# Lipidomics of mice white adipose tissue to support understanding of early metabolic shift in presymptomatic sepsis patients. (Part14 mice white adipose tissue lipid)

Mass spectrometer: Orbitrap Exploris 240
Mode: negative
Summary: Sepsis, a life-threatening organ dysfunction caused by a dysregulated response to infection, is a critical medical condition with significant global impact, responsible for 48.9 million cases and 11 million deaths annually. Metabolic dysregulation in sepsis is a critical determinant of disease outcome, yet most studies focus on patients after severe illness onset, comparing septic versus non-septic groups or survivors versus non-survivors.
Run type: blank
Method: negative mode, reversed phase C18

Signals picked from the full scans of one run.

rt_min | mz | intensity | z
18.84 | 431.856 | 2.3e4 | -
18.84 | 382.130 | 2.2e4 | -
18.85 | 203.941 | 3.4e4 | -
18.85 | 342.969 | 2.7e4 | -
18.85 | 850.819 | 2.5e4 | -
18.85 | 593.122 | 2.5e4 | -
18.85 | 417.899 | 2.3e4 | -
18.86 | 245.893 | 2.7e4 | -
18.86 | 461.881 | 2.2e4 | -
18.86 | 420.899 | 2.2e4 | -
18.87 | 561.840 | 2.9e4 | -
18.87 | 543.845 | 2.9e4 | -
18.87 | 385.938 | 2.6e4 | -
18.88 | 359.875 | 3.4e4 | -
18.89 | 720.790 | 2.6e4 | -
18.89 | 735.845 | 2.4e4 | -
18.90 | 305.216 | 4.2e4 | -
18.90 | 666.060 | 2.5e4 | -
18.90 | 219.862 | 2.4e4 | -
18.90 | 262.893 | 2.3e4 | -
18.90 | 501.859 | 2.2e4 | -
18.91 | 288.858 | 4.0e4 | -
18.91 | 381.958 | 3.0e4 | -
18.91 | 385.879 | 2.5e4 | -
18.91 | 557.833 | 2.2e4 | -
18.93 | 776.813 | 3.8e4 | -
18.93 | 679.819 | 3.3e4 | -
18.93 | 515.114 | 3.2e4 | -
18.93 | 446.103 | 3.0e4 | -
18.93 | 517.112 | 3.0e4 | -
18.93 | 747.806 | 2.5e4 | -
18.93 | 299.961 | 2.5e4 | -
18.93 | 322.872 | 2.2e4 | -
18.94 | 316.909 | 2.6e4 | -
18.94 | 297.908 | 2.3e4 | -
18.95 | 543.162 | 2.5e4 | -
18.96 | 399.927 | 3.3e4 | -
18.96 | 221.903 | 2.5e4 | -
18.96 | 451.852 | 2.4e4 | -
18.97 | 492.820 | 2.3e4 | -
18.97 | 652.802 | 2.3e4 | -
18.98 | 341.913 | 4.2e4 | -
18.98 | 424.177 | 2.7e4 | -
18.98 | 515.133 | 2.4e4 | -
18.99 | 394.175 | 2.7e4 | -
18.99 | 337.205 | 2.3e4 | -
18.99 | 288.936 | 2.3e4 | -
18.99 | 598.854 | 2.3e4 | -
18.99 | 596.839 | 2.2e4 | -
19.01 | 301.863 | 4.8e4 | -
19.01 | 239.067 | 2.8e4 | -
19.01 | 344.997 | 2.5e4 | -
19.02 | 369.127 | 3.6e4 | -
19.02 | 342.008 | 2.6e4 | -
19.04 | 692.790 | 2.3e4 | -
19.05 | 555.216 | 2.9e4 | -
19.06 | 345.171 | 2.3e4 | -
19.06 | 248.922 | 2.3e4 | -
19.07 | 220.814 | 2.7e4 | -
19.07 | 255.822 | 2.7e4 | -
19.07 | 461.116 | 2.6e4 | -
19.07 | 218.817 | 2.4e4 | -
19.08 | 475.886 | 2.8e4 | -
19.08 | 383.865 | 2.7e4 | -
19.08 | 417.899 | 2.4e4 | -
19.09 | 372.903 | 2.8e4 | -
19.09 | 322.872 | 2.8e4 | -
19.09 | 490.824 | 2.6e4 | -
19.09 | 259.897 | 2.6e4 | -
19.10 | 581.526 | 3.7e4 | -
19.10 | 608.193 | 3.1e4 | -
19.10 | 450.359 | 2.6e4 | -
19.10 | 649.513 | 2.6e4 | -
19.10 | 689.848 | 2.4e4 | -
19.11 | 274.982 | 3.3e4 | -
19.12 | 216.937 | 2.9e4 | -
19.12 | 427.862 | 2.5e4 | -
19.12 | 452.003 | 2.3e4 | -
19.13 | 209.080 | 5.1e4 | -
19.13 | 453.941 | 2.7e4 | -
19.13 | 515.113 | 2.5e4 | -
19.13 | 229.874 | 2.3e4 | -
19.15 | 594.167 | 3.7e4 | -
19.15 | 416.846 | 3.1e4 | -
19.15 | 566.903 | 2.5e4 | -
19.16 | 576.175 | 3.4e4 | -
19.16 | 327.180 | 2.6e4 | -
19.17 | 646.243 | 2.5e4 | -
19.17 | 288.937 | 2.2e4 | -
19.18 | 284.899 | 3.6e4 | -
19.18 | 557.833 | 3.2e4 | -
19.18 | 795.800 | 2.3e4 | -
19.19 | 534.156 | 3.7e4 | -
19.20 | 383.143 | 3.4e4 | -
19.20 | 355.158 | 3.2e4 | -
19.20 | 337.205 | 2.5e4 | -
19.20 | 707.844 | 2.3e4 | -
19.21 | 652.803 | 2.9e4 | -
19.21 | 720.790 | 2.9e4 | -
19.21 | 788.778 | 2.5e4 | -
19.21 | 341.109 | 2.4e4 | -
19.21 | 431.857 | 2.3e4 | -
19.22 | 245.893 | 2.7e4 | -
19.22 | 626.798 | 2.7e4 | -
19.22 | 667.857 | 2.3e4 | -
19.22 | 461.115 | 2.3e4 | -
19.23 | 282.941 | 3.7e4 | -
19.23 | 583.118 | 3.1e4 | -
19.23 | 757.836 | 2.7e4 | -
19.23 | 515.133 | 2.5e4 | -
19.23 | 458.129 | 2.4e4 | -
19.23 | 706.810 | 2.3e4 | -
19.23 | 316.909 | 2.3e4 | -
19.23 | 383.189 | 2.3e4 | -
19.24 | 815.795 | 3.1e4 | -
19.24 | 636.214 | 3.0e4 | -
19.24 | 461.881 | 2.9e4 | -
19.24 | 256.940 | 2.6e4 | -
19.24 | 460.865 | 2.4e4 | -
19.25 | 350.956 | 3.2e4 | -
19.25 | 342.969 | 2.2e4 | -
19.28 | 692.791 | 3.0e4 | -
19.28 | 547.184 | 3.0e4 | -
19.28 | 453.867 | 2.2e4 | -
19.29 | 349.912 | 2.3e4 | -
19.30 | 631.823 | 2.4e4 | -
19.31 | 561.840 | 3.5e4 | -
19.31 | 597.857 | 3.0e4 | -
19.31 | 277.067 | 2.6e4 | -
19.31 | 558.811 | 2.4e4 | -
19.32 | 309.895 | 3.4e4 | -
19.32 | 529.869 | 3.0e4 | -
19.32 | 694.786 | 2.7e4 | -
19.32 | 666.060 | 2.7e4 | -
19.32 | 299.960 | 2.2e4 | -
19.33 | 449.855 | 3.3e4 | -
19.33 | 381.868 | 3.2e4 | -
19.33 | 387.875 | 2.5e4 | -
19.33 | 495.849 | 2.4e4 | -
19.34 | 419.320 | 3.6e4 | -
19.34 | 587.826 | 3.2e4 | -
19.34 | 721.803 | 3.0e4 | -
19.34 | 727.812 | 2.7e4 | -
19.34 | 847.813 | 2.4e4 | -
19.34 | 259.897 | 2.4e4 | -
19.34 | 226.978 | 2.3e4 | -
19.34 | 728.827 | 2.3e4 | -
19.35 | 232.932 | 2.6e4 | -
19.35 | 576.865 | 2.3e4 | -
19.35 | 629.828 | 2.3e4 | -
19.37 | 345.171 | 3.0e4 | -
19.37 | 646.243 | 2.9e4 | -
19.37 | 546.931 | 2.6e4 | -
19.37 | 316.909 | 2.3e4 | -
19.38 | 594.167 | 3.2e4 | -
19.38 | 446.102 | 3.2e4 | -
19.38 | 253.965 | 2.9e4 | -
19.38 | 543.845 | 2.8e4 | -
19.38 | 705.822 | 2.3e4 | -
19.38 | 408.886 | 2.3e4 | -
19.38 | 313.164 | 2.3e4 | -
19.39 | 410.162 | 4.2e4 | -
19.39 | 840.790 | 2.2e4 | -
19.40 | 545.187 | 3.7e4 | -
19.40 | 410.956 | 3.1e4 | -
19.40 | 444.939 | 2.7e4 | -
19.40 | 204.980 | 2.7e4 | -
19.41 | 854.830 | 2.7e4 | -
19.41 | 634.890 | 2.6e4 | -
19.41 | 297.908 | 2.3e4 | -
19.42 | 637.834 | 2.8e4 | -
19.42 | 228.963 | 2.4e4 | -
19.42 | 399.927 | 2.4e4 | -
19.42 | 665.843 | 2.3e4 | -
19.43 | 396.146 | 3.9e4 | -
19.43 | 434.892 | 2.6e4 | -
19.43 | 420.899 | 2.6e4 | -
19.43 | 417.899 | 2.4e4 | -
19.44 | 596.840 | 2.9e4 | -
19.44 | 543.162 | 2.8e4 | -
19.44 | 596.164 | 2.5e4 | -
19.45 | 230.900 | 5.3e4 | -
19.45 | 326.904 | 2.6e4 | -
19.45 | 352.952 | 2.5e4 | -
19.45 | 628.795 | 2.4e4 | -
19.45 | 230.843 | 2.2e4 | -
19.46 | 206.994 | 4.4e4 | -
19.46 | 850.819 | 3.5e4 | -
19.46 | 232.932 | 2.9e4 | -
19.47 | 293.885 | 2.8e4 | -
19.47 | 644.852 | 2.6e4 | -
19.49 | 523.850 | 3.3e4 | -
19.49 | 227.931 | 2.7e4 | -
19.49 | 495.109 | 2.3e4 | -
19.50 | 315.877 | 3.9e4 | -
19.50 | 702.878 | 2.5e4 | -
19.50 | 789.791 | 2.4e4 | -
19.51 | 622.877 | 3.0e4 | -
19.51 | 427.862 | 2.3e4 | -
19.51 | 760.778 | 2.3e4 | -
19.52 | 587.826 | 2.3e4 | -
19.52 | 528.853 | 2.2e4 | -
19.53 | 837.785 | 4.1e4 | -
19.53 | 298.156 | 3.8e4 | -
19.53 | 617.227 | 3.1e4 | -
19.53 | 486.903 | 2.9e4 | -
19.53 | 458.129 | 2.4e4 | -
19.53 | 390.880 | 2.2e4 | -
19.54 | 653.817 | 4.4e4 | -
19.54 | 707.844 | 3.0e4 | -
19.54 | 245.893 | 2.8e4 | -
19.54 | 677.545 | 2.3e4 | -
19.55 | 660.841 | 3.7e4 | -
19.55 | 517.842 | 3.7e4 | -
19.55 | 893.812 | 3.1e4 | -
19.55 | 558.811 | 3.0e4 | 1
19.56 | 313.880 | 4.6e4 | -
19.56 | 388.891 | 3.2e4 | -
19.56 | 626.798 | 2.5e4 | -
19.56 | 664.826 | 2.4e4 | -
19.57 | 424.178 | 2.6e4 | -
19.57 | 795.803 | 2.5e4 | -
19.57 | 478.944 | 2.2e4 | -
19.58 | 254.101 | 2.6e4 | -
19.58 | 501.859 | 2.6e4 | -
19.58 | 844.800 | 2.3e4 | -
19.59 | 365.140 | 4.8e4 | -
19.59 | 452.884 | 3.3e4 | -
19.59 | 380.159 | 3.2e4 | -
19.59 | 583.118 | 2.8e4 | -
19.59 | 560.809 | 2.8e4 | -
19.61 | 796.814 | 2.3e4 | -
19.62 | 747.805 | 3.2e4 | -
19.62 | 530.867 | 2.5e4 | -
19.63 | 437.892 | 2.3e4 | -
19.63 | 383.865 | 2.3e4 | -
19.64 | 866.795 | 2.9e4 | -
19.64 | 592.853 | 2.9e4 | -
19.64 | 331.979 | 2.6e4 | -
19.64 | 320.904 | 2.6e4 | -
19.65 | 453.941 | 2.9e4 | -
19.65 | 569.846 | 2.9e4 | -
19.65 | 220.814 | 2.3e4 | -
19.66 | 486.904 | 3.0e4 | -
19.66 | 521.854 | 2.4e4 | -
19.66 | 327.180 | 2.3e4 | -
19.66 | 506.132 | 2.3e4 | -
19.67 | 293.178 | 5.3e4 | -
19.67 | 720.790 | 4.0e4 | -
19.67 | 558.811 | 4.0e4 | -
19.67 | 317.965 | 3.8e4 | -
19.67 | 370.886 | 3.1e4 | -
19.67 | 584.206 | 2.5e4 | -
19.68 | 591.837 | 3.4e4 | -
19.68 | 757.835 | 3.0e4 | -
19.68 | 918.806 | 2.5e4 | -
19.69 | 597.134 | 3.5e4 | -
19.69 | 342.008 | 3.0e4 | -
19.69 | 694.785 | 2.7e4 | -
19.69 | 760.777 | 2.7e4 | -
19.69 | 707.844 | 2.5e4 | -
19.69 | 259.897 | 2.4e4 | -
19.69 | 547.184 | 2.2e4 | -
19.70 | 264.934 | 3.0e4 | -
19.70 | 485.911 | 2.9e4 | -
19.70 | 629.828 | 2.5e4 | -
19.70 | 620.810 | 2.4e4 | -
19.70 | 385.953 | 2.3e4 | -
19.70 | 665.845 | 2.2e4 | -
19.70 | 526.218 | 2.2e4 | -
19.72 | 396.961 | 2.4e4 | -
19.72 | 431.856 | 2.3e4 | -
19.73 | 825.823 | 3.0e4 | -
19.74 | 408.886 | 3.1e4 | -
19.74 | 274.982 | 3.1e4 | -
19.74 | 867.808 | 3.1e4 | -
19.74 | 536.153 | 2.8e4 | -
19.74 | 304.914 | 2.8e4 | -
19.74 | 556.211 | 2.2e4 | -
19.75 | 366.874 | 5.2e4 | -
19.75 | 288.858 | 4.2e4 | -
19.75 | 606.195 | 4.0e4 | -
19.75 | 455.862 | 3.5e4 | -
19.75 | 702.878 | 3.1e4 | -
19.75 | 214.954 | 2.4e4 | -
19.76 | 248.952 | 3.1e4 | -
19.76 | 697.814 | 2.5e4 | -
19.77 | 508.878 | 3.2e4 | -
19.77 | 320.903 | 2.7e4 | -
19.77 | 461.116 | 2.5e4 | -
19.78 | 490.824 | 2.5e4 | -
19.78 | 560.808 | 2.3e4 | -
19.78 | 253.965 | 2.2e4 | -
19.79 | 837.785 | 3.2e4 | -
19.79 | 784.829 | 2.5e4 | -
19.80 | 796.815 | 3.6e4 | -
19.80 | 650.813 | 2.7e4 | -
19.81 | 478.390 | 3.8e4 | -
19.81 | 350.956 | 2.8e4 | -
19.81 | 521.854 | 2.4e4 | -
19.81 | 466.161 | 2.4e4 | -
19.81 | 317.927 | 2.2e4 | -
19.82 | 733.832 | 2.2e4 | -
19.84 | 893.811 | 2.2e4 | -
19.85 | 576.175 | 3.1e4 | -
19.85 | 556.873 | 2.6e4 | -
19.85 | 735.845 | 2.2e4 | -
19.86 | 629.829 | 3.6e4 | -
19.86 | 592.854 | 2.5e4 | -
19.86 | 803.830 | 2.5e4 | -
19.86 | 574.849 | 2.3e4 | -
19.87 | 485.911 | 2.3e4 | -
19.87 | 644.852 | 2.2e4 | -
19.88 | 667.857 | 3.7e4 | -
19.88 | 928.835 | 2.9e4 | -
19.88 | 637.834 | 2.7e4 | -
19.88 | 944.813 | 2.6e4 | -
19.89 | 451.851 | 3.2e4 | -
19.89 | 383.143 | 3.1e4 | -
19.89 | 427.862 | 2.9e4 | -
19.89 | 646.243 | 2.7e4 | -
19.90 | 350.928 | 4.9e4 | -
19.90 | 776.813 | 3.7e4 | -
19.90 | 418.916 | 3.4e4 | -
19.90 | 402.885 | 3.0e4 | -
19.91 | 589.901 | 3.5e4 | -
19.91 | 759.768 | 3.1e4 | -
19.91 | 636.214 | 2.8e4 | -
19.91 | 795.801 | 2.7e4 | -
19.91 | 594.168 | 2.2e4 | -
19.92 | 221.903 | 3.4e4 | -
19.92 | 400.783 | 3.0e4 | -
19.93 | 489.214 | 3.3e4 | -
19.93 | 420.899 | 3.3e4 | -
19.93 | 337.205 | 2.5e4 | -
19.95 | 660.840 | 3.9e4 | -
19.95 | 493.112 | 2.4e4 | -
19.95 | 863.787 | 2.3e4 | -
19.95 | 666.060 | 2.3e4 | -
19.96 | 447.143 | 5.0e4 | -
19.96 | 425.865 | 4.8e4 | -
19.96 | 557.833 | 3.9e4 | -
19.96 | 410.956 | 3.5e4 | -
19.96 | 657.827 | 2.6e4 | -
19.96 | 436.895 | 2.4e4 | -
19.97 | 227.495 | 2.4e4 | -
19.98 | 554.890 | 3.2e4 | -
19.98 | 784.830 | 2.9e4 | -
19.98 | 567.831 | 2.6e4 | -
19.98 | 232.932 | 2.5e4 | -
19.98 | 519.838 | 2.4e4 | -
19.98 | 424.178 | 2.3e4 | -
19.99 | 841.797 | 3.5e4 | -
19.99 | 520.872 | 3.0e4 | -
19.99 | 239.067 | 2.9e4 | -
19.99 | 505.880 | 2.5e4 | -
20.00 | 284.899 | 3.6e4 | -
20.00 | 486.903 | 3.4e4 | -
20.01 | 530.867 | 3.6e4 | -
20.01 | 734.829 | 3.4e4 | -
20.01 | 588.827 | 2.6e4 | -
20.01 | 735.844 | 2.6e4 | -
20.01 | 258.916 | 2.6e4 | -
20.01 | 654.798 | 2.3e4 | -
20.02 | 692.790 | 3.8e4 | -
20.02 | 250.982 | 3.7e4 | -
20.02 | 628.795 | 2.7e4 | -
20.02 | 702.877 | 2.5e4 | -
20.02 | 352.953 | 2.5e4 | -
20.03 | 434.892 | 2.9e4 | -
20.03 | 581.526 | 2.8e4 | -
20.03 | 626.798 | 2.6e4 | -
20.04 | 288.858 | 3.3e4 | -
20.04 | 560.808 | 3.1e4 | -
20.04 | 728.828 | 2.7e4 | -
20.04 | 620.843 | 2.4e4 | -
20.04 | 501.858 | 2.3e4 | -
20.05 | 696.782 | 2.4e4 | -
20.05 | 309.895 | 2.2e4 | -
20.07 | 394.175 | 3.1e4 | -
20.07 | 383.865 | 2.7e4 | -
20.07 | 416.074 | 2.5e4 | -
20.07 | 490.823 | 2.5e4 | -
20.07 | 786.789 | 2.3e4 | -
20.07 | 631.823 | 2.2e4 | -
20.08 | 316.936 | 2.4e4 | -
20.08 | 857.776 | 2.2e4 | -
20.09 | 370.886 | 3.2e4 | -
20.09 | 665.844 | 3.1e4 | -
20.09 | 692.849 | 2.5e4 | -
20.09 | 677.545 | 2.5e4 | -
20.09 | 340.899 | 2.4e4 | -
20.09 | 535.289 | 2.3e4 | -
20.10 | 592.854 | 3.7e4 | -
20.10 | 200.940 | 3.6e4 | -
20.10 | 456.132 | 3.0e4 | -
20.10 | 803.830 | 2.5e4 | -
20.10 | 528.852 | 2.4e4 | -
20.10 | 594.167 | 2.3e4 | -
20.11 | 340.203 | 5.5e4 | -
